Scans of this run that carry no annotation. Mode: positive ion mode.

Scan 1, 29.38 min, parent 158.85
m/z, int
56.965, 0.07
57.934, 0.12
58.065, 0.07
59.930, 0.05
61.010, 0.15
62.017, 0.05
62.990, 0.06
63.997, 0.57
79.020, 1.00
81.016, 0.05
100.074, 0.05
119.916, 0.12
120.922, 0.08
135.945, 0.04

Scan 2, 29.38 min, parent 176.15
m/z, int
55.934, 0.15
56.941, 0.14
57.934, 0.14
59.931, 0.07
61.010, 0.07
70.063, 0.12
72.936, 0.24
79.019, 0.47
101.002, 1.00
101.922, 0.28
101.994, 0.09
102.929, 0.23
119.916, 0.08
120.923, 0.10
121.910, 0.09
132.938, 0.14
134.953, 0.83
135.948, 0.09

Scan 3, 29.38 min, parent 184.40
m/z, int
56.049, 0.07
57.933, 0.05
61.010, 0.04
70.064, 0.04
79.020, 0.18
84.959, 0.12
100.990, 0.06
102.913, 0.05
102.968, 0.16
103.939, 0.07
108.027, 0.14
119.000, 0.16
130.951, 0.21
174.005, 1.00
175.006, 0.14
176.001, 0.06
178.998, 0.05
181.954, 0.09

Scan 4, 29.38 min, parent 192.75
m/z, int
56.049, 0.11
61.010, 0.05
70.065, 0.23
72.937, 0.07
79.019, 0.06
86.059, 0.05
87.067, 0.06
100.075, 1.00
100.914, 0.06
108.010, 0.06
114.091, 0.29
118.922, 0.09
119.918, 0.08
152.036, 0.13
174.006, 0.08
175.004, 0.07
176.002, 0.08
189.982, 0.19

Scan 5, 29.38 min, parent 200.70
m/z, int
56.049, 0.19
57.934, 0.58
59.929, 0.17
70.064, 0.26
72.936, 0.16
79.020, 0.28
100.075, 0.91
101.076, 0.53
119.917, 0.49
120.923, 0.49
121.910, 0.16
122.918, 0.22
135.947, 1.00
137.942, 0.41
163.952, 0.31
165.948, 0.18
197.063, 0.91
198.058, 0.69

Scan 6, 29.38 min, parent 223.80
m/z, int
61.011, 0.13
62.017, 0.12
79.019, 0.19
100.075, 0.25
103.005, 0.59
126.958, 0.14
127.967, 0.47
128.942, 0.16
130.957, 0.13
134.953, 0.08
142.989, 1.00
146.994, 0.32
174.947, 0.10
191.938, 0.09
196.060, 0.37
205.955, 0.11
205.980, 0.08
221.003, 0.10

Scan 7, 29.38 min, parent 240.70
m/z, int
58.065, 0.53
81.069, 0.16
84.080, 0.05
85.971, 0.13
95.085, 0.05
100.075, 0.08
123.115, 0.18
148.961, 0.83
149.961, 0.14
150.957, 0.16
163.984, 1.00
164.984, 0.14
165.981, 0.18
168.914, 0.08
174.004, 0.12
180.172, 0.07
196.061, 0.37
218.030, 0.47

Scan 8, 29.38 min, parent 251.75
m/z, int
100.074, 0.17
119.915, 0.35
120.924, 0.17
121.911, 0.16
134.944, 0.43
153.892, 0.59
155.890, 0.43
157.887, 0.17
168.915, 0.75
170.914, 1.00
172.912, 0.59
174.005, 0.34
174.908, 0.15
196.061, 0.98
218.031, 0.87
219.033, 0.20
220.028, 0.17
234.007, 0.52

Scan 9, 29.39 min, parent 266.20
m/z, int
57.070, 0.05
72.081, 0.26
79.021, 0.04
100.075, 0.06
101.949, 0.09
118.922, 0.09
133.946, 0.11
134.940, 0.04
179.962, 0.06
183.172, 0.11
195.944, 0.05
196.062, 0.32
196.976, 0.05
200.198, 0.05
249.980, 0.11
251.979, 0.10
254.245, 1.00
255.248, 0.19

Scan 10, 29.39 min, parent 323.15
m/z, int
100.075, 0.10
114.090, 0.09
152.942, 0.20
154.940, 0.07
163.984, 0.32
165.981, 0.07
170.915, 0.19
172.910, 0.13
179.961, 0.22
196.061, 1.00
197.065, 0.07
218.031, 0.31
234.008, 0.34
241.996, 0.10
249.979, 0.25
251.980, 0.37
253.975, 0.16
296.042, 0.08

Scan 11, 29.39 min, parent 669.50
m/z, int
196.062, 1.00
197.064, 0.06
218.039, 0.20
234.015, 0.33
249.980, 0.06
251.980, 0.09
271.271, 0.07
296.042, 0.06
391.113, 0.12
413.085, 0.49
414.085, 0.13
415.082, 0.12
429.062, 0.28
445.032, 0.16
447.033, 0.19
449.030, 0.09
608.136, 0.12
624.115, 0.11

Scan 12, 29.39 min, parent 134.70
m/z, int
50.972, 0.35
55.933, 0.13
57.935, 0.13
58.988, 1.00
61.010, 0.10
62.018, 0.10
62.990, 0.93
72.936, 0.29
73.974, 0.11
74.978, 0.38
75.980, 0.17
78.013, 0.11
81.990, 0.28
82.991, 0.52
84.958, 0.12
86.956, 0.11
102.968, 0.09
116.907, 0.10

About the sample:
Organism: Brachypodium distachyon
Instrument: TripleTOF 6600
Preparation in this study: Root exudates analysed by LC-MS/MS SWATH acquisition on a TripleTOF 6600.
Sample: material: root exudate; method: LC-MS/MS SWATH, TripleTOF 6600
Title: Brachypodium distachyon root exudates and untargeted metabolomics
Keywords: Untargeted metabolomics
